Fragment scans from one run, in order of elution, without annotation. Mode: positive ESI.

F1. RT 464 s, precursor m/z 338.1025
strong (>30%): 338.104
medium (5-30%): 251.077 277.091 95.084

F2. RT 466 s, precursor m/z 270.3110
strong (>30%): 270.313
medium (5-30%): 85.100
weak (<5%): 225.061

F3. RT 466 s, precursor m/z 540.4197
strong (>30%): 340.315 283.258
medium (5-30%): 540.418 341.319 123.115 102.090 133.083 366.330 284.262
weak (<5%): 89.059

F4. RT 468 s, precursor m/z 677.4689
strong (>30%): 677.469
medium (5-30%): 283.258 365.130 337.099
weak (<5%): 284.261 133.084 89.059 366.132 177.108 144.076

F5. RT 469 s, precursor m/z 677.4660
strong (>30%): 677.467
medium (5-30%): 283.257 365.128 337.096 284.260
weak (<5%): 133.083 89.058 177.107 366.130 144.074

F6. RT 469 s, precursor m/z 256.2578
strong (>30%): 256.257
medium (5-30%): 102.088 88.073
weak (<5%): 116.103

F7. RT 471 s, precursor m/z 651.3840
strong (>30%): 337.097 651.382 283.257
medium (5-30%): 338.101 284.260 648.461 133.083 649.382 89.059 177.108

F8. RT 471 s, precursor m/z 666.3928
strong (>30%): 666.392 283.257 663.450 664.453
medium (5-30%): 133.083 284.261 89.059 664.055 144.074 664.391

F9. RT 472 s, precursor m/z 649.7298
strong (>30%): 337.097 283.257 647.455
medium (5-30%): 338.100 284.261 133.083 177.108 144.073
weak (<5%): 89.058 377.207

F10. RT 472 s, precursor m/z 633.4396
strong (>30%): 633.443 283.257
medium (5-30%): 284.261 133.084 89.059
weak (<5%): 177.108 377.206 144.074 166.086 631.415

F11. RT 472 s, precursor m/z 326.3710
strong (>30%): 326.372
medium (5-30%): 186.218
weak (<5%): 187.219 184.204 251.077 95.084 286.306

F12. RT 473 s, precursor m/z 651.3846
strong (>30%): 337.097 651.382
medium (5-30%): 283.257 338.100 648.460
weak (<5%): 649.381 284.261 649.421 133.083 144.073

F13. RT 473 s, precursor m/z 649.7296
strong (>30%): 337.098
medium (5-30%): 647.455 283.257 338.101 133.083
weak (<5%): 284.259 89.059 339.106 177.109

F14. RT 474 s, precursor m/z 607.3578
strong (>30%): 607.357 283.258
medium (5-30%): 604.435 284.261 133.082 605.351 89.059 144.074 605.689 177.108

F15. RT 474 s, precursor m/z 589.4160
strong (>30%): 589.416 283.258
medium (5-30%): 284.261 133.083 177.108
weak (<5%): 89.059 144.074 377.207 409.342 188.099

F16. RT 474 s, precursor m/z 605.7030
strong (>30%): 283.257 603.429
medium (5-30%): 284.260 133.083 89.059 177.109 144.074 166.087
weak (<5%): 377.207 421.230

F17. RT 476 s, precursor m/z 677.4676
strong (>30%): 677.466 675.064 674.731 365.128 675.397 350.252
medium (5-30%): 337.098 309.272 675.737 350.753

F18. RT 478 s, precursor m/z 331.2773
strong (>30%): 149.056
medium (5-30%): 105.032 95.084 119.082 109.099 131.083 133.097 85.101 313.264 150.058

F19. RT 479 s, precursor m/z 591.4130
strong (>30%): 411.353 412.357
medium (5-30%): 589.417
weak (<5%): 429.365 413.360

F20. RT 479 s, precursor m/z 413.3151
strong (>30%): 413.315
medium (5-30%): 411.351 331.208
weak (<5%): 95.082 123.113 147.114 81.068 411.296 107.081 109.099

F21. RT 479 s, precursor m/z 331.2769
strong (>30%): 149.056
medium (5-30%): 105.033 95.083 150.060 131.083 85.099 329.236 147.115 97.101 119.083

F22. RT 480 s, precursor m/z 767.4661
strong (>30%): 765.517 767.461 283.256
medium (5-30%): 284.260 133.083 450.297 449.294 89.058
weak (<5%): 307.258 166.086

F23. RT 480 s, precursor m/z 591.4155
strong (>30%): 411.355 412.358
medium (5-30%): 589.418
weak (<5%): 413.361 429.365 309.274 283.257

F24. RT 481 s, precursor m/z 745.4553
strong (>30%): 745.454 743.479 283.258
medium (5-30%): 133.083 284.261 177.110 184.070 742.442 89.059 478.325

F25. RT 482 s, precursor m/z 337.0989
strong (>30%): 337.099
medium (5-30%): 93.069 83.084 81.071 95.085 135.115 121.097
weak (<5%): 335.177 107.087 97.099

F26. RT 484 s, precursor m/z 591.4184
strong (>30%): 589.421 411.357
medium (5-30%): 412.360 591.426
weak (<5%): 307.260 413.363

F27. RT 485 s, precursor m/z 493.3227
strong (>30%): 493.323
medium (5-30%): 490.383 491.325 491.389 211.091 140.065 449.293 184.072 449.339
weak (<5%): 450.303

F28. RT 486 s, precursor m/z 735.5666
strong (>30%): 379.277 184.071
medium (5-30%): 380.281
weak (<5%): 376.270 381.284 376.772

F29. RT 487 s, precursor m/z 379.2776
strong (>30%): 379.278 339.217
medium (5-30%): 149.011 340.222 357.225 358.229 130.999 321.205 98.976
weak (<5%): 322.211

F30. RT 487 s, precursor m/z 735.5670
strong (>30%): 379.278 184.071
medium (5-30%): 380.282 376.270 376.772
weak (<5%): 381.284

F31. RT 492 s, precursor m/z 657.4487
strong (>30%): 657.449
medium (5-30%): 655.425 133.085 655.404
weak (<5%): 283.263 309.275 655.898 311.289 654.424 177.108

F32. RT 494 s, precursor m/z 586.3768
strong (>30%): 583.385 133.085 144.077 583.882 584.388 166.089 177.110 89.060
medium (5-30%): 582.858 309.274

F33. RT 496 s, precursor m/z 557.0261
strong (>30%): 555.381 89.060 133.086 177.111
medium (5-30%): 144.077 309.276 166.089 221.137 377.215 188.102

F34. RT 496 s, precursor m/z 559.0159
strong (>30%): 559.014
medium (5-30%): 133.084 309.274 556.383 557.341 556.670 89.060 177.110 144.075 557.397

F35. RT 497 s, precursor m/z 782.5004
strong (>30%): 782.499
medium (5-30%): 133.085 778.813 89.059 177.111 144.076
weak (<5%): 184.072 779.144 311.294 166.089

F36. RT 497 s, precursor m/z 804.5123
strong (>30%): 804.513
medium (5-30%): 133.086 283.262 177.110 311.292 89.060 144.076 166.090
weak (<5%): 802.529 188.103

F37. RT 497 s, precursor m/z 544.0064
strong (>30%): 544.004
medium (5-30%): 133.085 541.400 144.077 377.218 89.060 215.125 542.006 542.336 177.110

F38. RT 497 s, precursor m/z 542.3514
strong (>30%): 133.085 177.111 144.077 539.348 89.061 377.221 154.084 215.127 310.277 419.224

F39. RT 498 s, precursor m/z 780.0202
strong (>30%): 778.478 133.086 778.143 177.112 89.060 311.294 144.076
medium (5-30%): 166.090 780.022 377.213

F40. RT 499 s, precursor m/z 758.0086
strong (>30%): 184.072
medium (5-30%): 133.085 311.293 177.111 89.060 166.089 144.077 283.263 188.103
weak (<5%): 758.012

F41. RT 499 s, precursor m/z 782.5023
strong (>30%): 782.499
medium (5-30%): 133.086 184.071 778.810 779.549 89.060 177.112 144.078 166.090
weak (<5%): 780.542

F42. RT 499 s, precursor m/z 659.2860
strong (>30%): 657.453 659.285
weak (<5%): 656.432 657.354 337.102 133.085 655.925 89.059

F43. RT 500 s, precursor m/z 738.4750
strong (>30%): 738.474 184.073
medium (5-30%): 133.086 185.076 734.785 177.112
weak (<5%): 89.061 735.564 735.117 144.077

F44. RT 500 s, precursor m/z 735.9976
strong (>30%): 184.073
medium (5-30%): 734.449 734.115 133.086 311.294
weak (<5%): 185.076 177.111 89.060 144.077 166.090

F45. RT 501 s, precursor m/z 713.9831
strong (>30%): 311.294 133.086 177.111 89.061 144.077
medium (5-30%): 166.089 312.298 188.103 377.214 283.263

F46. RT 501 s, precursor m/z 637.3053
strong (>30%): 581.243 393.085 525.177 582.243 637.305
medium (5-30%): 337.022 147.116 215.125 526.181 283.265

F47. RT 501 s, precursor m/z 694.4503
strong (>30%): 694.449
medium (5-30%): 133.086
weak (<5%): 89.060 311.294 177.112 144.077 690.761 166.090 691.432 691.092

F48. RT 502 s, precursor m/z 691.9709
strong (>30%): 690.425 690.091 311.294 133.086
medium (5-30%): 89.060 177.112 144.077 166.090 312.300 377.214

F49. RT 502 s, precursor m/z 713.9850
strong (>30%): 311.294 133.086 89.061 177.111
medium (5-30%): 144.078 166.090 312.298 188.103 283.260 221.138

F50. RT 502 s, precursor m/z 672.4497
strong (>30%): 311.294 133.086 177.112 89.060 144.077 166.090
medium (5-30%): 377.213 312.298 333.188 188.103

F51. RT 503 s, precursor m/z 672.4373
strong (>30%): 672.437
medium (5-30%): 311.294 133.086
weak (<5%): 89.060 177.112 144.077 166.090 312.298 377.215 333.190

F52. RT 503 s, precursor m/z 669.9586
strong (>30%): 311.294 133.086 177.112 89.060
medium (5-30%): 144.077 166.090 188.104 312.299 377.214 283.264

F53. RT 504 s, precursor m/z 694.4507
strong (>30%): 694.449
medium (5-30%): 133.086 177.112
weak (<5%): 311.294 144.078 89.060 166.091 690.760 691.095 691.434

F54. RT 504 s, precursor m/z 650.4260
strong (>30%): 650.423
medium (5-30%): 337.104 133.086 311.294
weak (<5%): 89.060 177.111 144.077 166.090 338.107 377.214

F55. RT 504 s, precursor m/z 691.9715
strong (>30%): 690.425 690.090 133.086 311.294 177.112 89.060 144.077
medium (5-30%): 166.089 312.298 377.212

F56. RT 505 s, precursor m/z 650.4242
strong (>30%): 650.424
medium (5-30%): 337.104 133.086 311.295
weak (<5%): 89.060 144.077 177.112 338.108 166.090 377.215

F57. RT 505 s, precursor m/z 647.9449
strong (>30%): 311.295 337.105 133.086 646.063 646.399 177.112 89.060 144.078
medium (5-30%): 166.090 312.299

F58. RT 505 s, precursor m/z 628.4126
strong (>30%): 628.410
medium (5-30%): 133.086 311.294
weak (<5%): 89.061 177.112 144.077 166.090 377.214 333.189 625.409

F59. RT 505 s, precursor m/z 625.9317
strong (>30%): 623.032
medium (5-30%): 622.029 624.033 311.295 133.086 89.060 541.010 177.112 144.077
weak (<5%): 540.007

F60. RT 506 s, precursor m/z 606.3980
strong (>30%): 606.397
medium (5-30%): 133.086
weak (<5%): 89.060 311.294 177.113 144.077 377.214 166.090 603.387 333.189

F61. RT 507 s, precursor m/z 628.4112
strong (>30%): 628.411
medium (5-30%): 311.295 133.086
weak (<5%): 89.061 177.112 144.077 166.090 312.298 377.214 333.190

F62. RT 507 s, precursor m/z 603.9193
strong (>30%): 133.086 89.060 311.295 177.112 144.078 166.091 602.037
medium (5-30%): 602.372 333.188 377.214

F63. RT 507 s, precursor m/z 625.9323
strong (>30%): 623.032
medium (5-30%): 622.029 624.034 311.295 133.086 541.009 89.061
weak (<5%): 177.112 540.007 144.077

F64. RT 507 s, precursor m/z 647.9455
strong (>30%): 337.105 646.400 646.065 311.294
medium (5-30%): 133.085 89.061 177.112 184.074 338.110 144.077

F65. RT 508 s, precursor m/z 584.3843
strong (>30%): 584.384
medium (5-30%): 133.086
weak (<5%): 89.060 311.294 177.112 144.077 166.091 377.213 333.187 581.377

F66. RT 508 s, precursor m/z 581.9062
strong (>30%): 133.086 311.295 89.060 177.112 144.077 166.091
medium (5-30%): 377.214 312.297 188.104 221.138

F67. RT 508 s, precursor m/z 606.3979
strong (>30%): 606.398
medium (5-30%): 133.086 311.293
weak (<5%): 89.060 177.111 144.077 603.380 603.040 166.091 312.299

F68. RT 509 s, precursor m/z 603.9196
strong (>30%): 602.038 602.374 311.295 133.086 177.112 89.060
medium (5-30%): 144.077 166.091 312.298 333.187

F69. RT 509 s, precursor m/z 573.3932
strong (>30%): 311.295 133.086 89.061 177.112 570.408
medium (5-30%): 144.077 312.299 377.216 333.189 571.412

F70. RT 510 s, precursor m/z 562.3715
strong (>30%): 562.371
weak (<5%): 133.086 89.060 177.112 144.078 311.294 559.361 377.214 166.091 333.188

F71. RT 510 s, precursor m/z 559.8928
strong (>30%): 133.086 89.060 177.112 144.077 311.294
medium (5-30%): 166.090 188.102 333.186 221.139 377.215

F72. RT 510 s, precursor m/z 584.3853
strong (>30%): 584.384
medium (5-30%): 311.294 133.086
weak (<5%): 89.061 177.112 144.077 166.091 377.216 312.299 581.384

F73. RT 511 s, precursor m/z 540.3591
strong (>30%): 540.357
medium (5-30%): 133.085
weak (<5%): 89.061 177.113 144.077 537.354 377.215 333.187 166.091 537.850

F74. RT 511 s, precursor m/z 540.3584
strong (>30%): 540.358
medium (5-30%): 133.086
weak (<5%): 89.061 177.113 144.077 377.215 166.091 537.341 525.291 333.187

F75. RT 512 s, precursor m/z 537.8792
strong (>30%): 133.086 89.060 535.364 177.114 311.294 166.089
medium (5-30%): 144.077 536.367 140.069 188.103

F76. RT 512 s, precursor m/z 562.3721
strong (>30%): 562.372
medium (5-30%): 309.279 265.253 133.086 247.241
weak (<5%): 310.281 89.061 144.076 135.117 311.293

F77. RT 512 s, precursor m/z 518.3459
strong (>30%): 518.346
medium (5-30%): 133.086 309.278 89.061
weak (<5%): 177.112 313.272 515.339 144.077 377.214 515.392

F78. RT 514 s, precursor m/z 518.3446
strong (>30%): 518.344 309.279
medium (5-30%): 133.086 310.284 89.060
weak (<5%): 313.275 177.110 209.077 377.218 166.089

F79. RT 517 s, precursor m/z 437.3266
strong (>30%): 437.324
medium (5-30%): 311.273 173.133 324.286 171.115 435.324 109.100

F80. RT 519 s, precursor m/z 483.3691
strong (>30%): 481.350 483.364
medium (5-30%): 125.096 109.101 107.085 97.103 239.236 143.107

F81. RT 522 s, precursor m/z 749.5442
strong (>30%): 749.543
medium (5-30%): 184.074
weak (<5%): 337.105 747.521 746.515 746.470 133.086 311.300 745.986 421.351

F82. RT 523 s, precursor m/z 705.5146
strong (>30%): 705.517
medium (5-30%): 184.075 365.138 542.443 703.504
weak (<5%): 703.462 366.138 543.444 702.472 115.076

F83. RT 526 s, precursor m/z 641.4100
strong (>30%): 641.409
medium (5-30%): 133.088 177.113 144.077 166.090 89.060
weak (<5%): 377.220 639.440 421.243 188.105

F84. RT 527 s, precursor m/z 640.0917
strong (>30%): 133.087 144.077 177.114 89.060 637.437 188.104 166.091 637.507 638.488 377.213

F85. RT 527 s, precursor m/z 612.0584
strong (>30%): 612.058
medium (5-30%): 133.087 177.113 89.061 144.078 166.091 609.344
weak (<5%): 188.105 377.217 232.130

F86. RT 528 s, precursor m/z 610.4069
strong (>30%): 133.087 144.078 177.113 89.061 166.092 377.218
medium (5-30%): 188.104 607.409 221.141 421.242

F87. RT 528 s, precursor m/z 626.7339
strong (>30%): 623.035 624.037 626.733
medium (5-30%): 133.087 541.012 89.060 542.013 625.043 177.113 623.483

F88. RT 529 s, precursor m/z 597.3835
strong (>30%): 597.381 595.349
medium (5-30%): 133.087 144.078 177.113 89.061 166.090
weak (<5%): 377.219 333.191 539.282

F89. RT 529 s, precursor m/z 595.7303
strong (>30%): 133.087 89.061 177.114 144.078 166.092 377.216 188.105 210.119 333.190
medium (5-30%): 232.130

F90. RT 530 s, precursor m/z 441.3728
strong (>30%): 438.511 425.345 439.514 243.178 121.065 109.102 261.187 159.116 149.097 123.117

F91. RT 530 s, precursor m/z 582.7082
strong (>30%): 582.707 299.141
medium (5-30%): 133.087 89.061 177.114 144.078 300.144
weak (<5%): 188.105 166.093 377.218

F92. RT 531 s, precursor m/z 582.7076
strong (>30%): 582.707 299.140
medium (5-30%): 133.086 89.061 177.114 300.146 144.077 377.218 166.091
weak (<5%): 188.102

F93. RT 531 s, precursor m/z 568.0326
strong (>30%): 568.030
medium (5-30%): 133.087 177.112 89.061 144.078 166.091 421.243
weak (<5%): 188.105 377.215 221.139

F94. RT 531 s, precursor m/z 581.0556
strong (>30%): 299.141 133.087
medium (5-30%): 177.113 166.090 144.078 89.061 377.219 221.141 300.145 188.104

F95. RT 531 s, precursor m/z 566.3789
strong (>30%): 89.061 133.087 177.112 144.078 377.216 166.091 333.190
medium (5-30%): 421.245 221.139 188.102

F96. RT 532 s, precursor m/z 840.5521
strong (>30%): 840.551
medium (5-30%): 133.087 177.113 838.076 838.574
weak (<5%): 144.078 89.061 166.091 188.105 377.219

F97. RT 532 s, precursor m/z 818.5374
strong (>30%): 818.538
medium (5-30%): 133.087 89.061 177.113 144.078
weak (<5%): 816.059 166.091 816.560 184.075 188.104

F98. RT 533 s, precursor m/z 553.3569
strong (>30%): 553.355
medium (5-30%): 177.112 133.087 144.077 89.061 166.092 550.634 377.215
weak (<5%): 333.188 551.635

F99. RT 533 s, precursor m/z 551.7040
strong (>30%): 133.087 89.060 177.113 144.078 377.219 188.103 166.091 333.189 421.242
medium (5-30%): 549.380

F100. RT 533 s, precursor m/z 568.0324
strong (>30%): 568.030
medium (5-30%): 133.086 144.078 177.112 89.061 166.092 377.215 188.104
weak (<5%): 333.189 300.292

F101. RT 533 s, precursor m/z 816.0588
strong (>30%): 184.075 133.087 89.062 177.112
medium (5-30%): 166.091 816.059 144.078 188.104 377.217 813.579

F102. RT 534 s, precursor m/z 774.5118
strong (>30%): 774.511
medium (5-30%): 133.087 459.326 177.113
weak (<5%): 89.061 166.091 144.078 772.033 772.530 460.331

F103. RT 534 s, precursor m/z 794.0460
strong (>30%): 133.087 177.113 791.558 89.061 144.078 166.091 794.046
medium (5-30%): 188.104 117.092 221.140

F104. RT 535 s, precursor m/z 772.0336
strong (>30%): 133.087 177.113 459.327 89.061 144.078 166.091 772.031
medium (5-30%): 188.104 221.140 377.219

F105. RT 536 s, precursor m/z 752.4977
strong (>30%): 752.497
medium (5-30%): 133.087
weak (<5%): 144.078 89.061 177.113 166.092 188.104 750.520 750.017 377.215

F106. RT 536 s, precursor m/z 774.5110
strong (>30%): 774.511
medium (5-30%): 133.087
weak (<5%): 89.061 144.078 177.113 166.091 459.327 188.105 772.035 772.533

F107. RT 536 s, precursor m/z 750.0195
strong (>30%): 133.087 177.113 89.061 166.092 747.530 144.078
medium (5-30%): 188.104 377.217 750.018 221.139

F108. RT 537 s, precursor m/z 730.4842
strong (>30%): 730.484
medium (5-30%): 184.074
weak (<5%): 133.087 177.113 89.061 144.079 166.092 188.105 377.217 333.190

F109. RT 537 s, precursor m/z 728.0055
strong (>30%): 133.087 177.113 89.061 144.078 166.091
medium (5-30%): 377.217 188.105 221.139 725.505 333.190

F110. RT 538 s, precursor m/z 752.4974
strong (>30%): 752.497
medium (5-30%): 133.087
weak (<5%): 89.062 144.078 177.113 166.091 188.104 750.515 377.216 750.018

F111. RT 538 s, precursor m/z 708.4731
strong (>30%): 708.470
weak (<5%): 133.087 144.079 89.061 177.113 166.092 188.105 377.216 221.140 333.191

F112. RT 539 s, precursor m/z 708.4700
strong (>30%): 708.470
weak (<5%): 133.087 177.113 89.061 144.078 166.091 377.215 188.104 221.139 421.242

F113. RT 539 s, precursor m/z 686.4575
strong (>30%): 686.456
weak (<5%): 133.087 89.061 177.113 144.078 166.091 377.216 188.105 333.190 421.243

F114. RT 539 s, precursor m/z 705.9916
strong (>30%): 133.087 89.061 177.113 144.078 166.091
medium (5-30%): 377.218 184.073 221.140 188.104 703.502

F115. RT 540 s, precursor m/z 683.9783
strong (>30%): 133.087 177.113 89.061 144.078 166.092
medium (5-30%): 188.105 377.216 221.139 421.242 333.190

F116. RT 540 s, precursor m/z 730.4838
strong (>30%): 730.483 184.074
medium (5-30%): 133.087
weak (<5%): 144.078 89.061 177.113 166.091 188.104 664.444 377.217

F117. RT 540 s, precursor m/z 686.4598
strong (>30%): 686.460
weak (<5%): 133.087 89.061 144.079 177.114 166.092 377.218 421.246 333.192 221.140

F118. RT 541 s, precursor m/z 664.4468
strong (>30%): 664.446
weak (<5%): 133.087 177.114 89.061 144.079 166.092 377.218 221.140 188.105 333.191

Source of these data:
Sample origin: Homo sapiens
Mass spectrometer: maXis
Study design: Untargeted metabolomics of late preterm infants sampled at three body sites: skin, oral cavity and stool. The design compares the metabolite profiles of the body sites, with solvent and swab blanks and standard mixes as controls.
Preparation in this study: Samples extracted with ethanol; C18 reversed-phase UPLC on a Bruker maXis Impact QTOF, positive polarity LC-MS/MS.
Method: C18 RP-UPLC maXis Impact positive mode
Clinical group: healthy late preterm infant
Material: feces
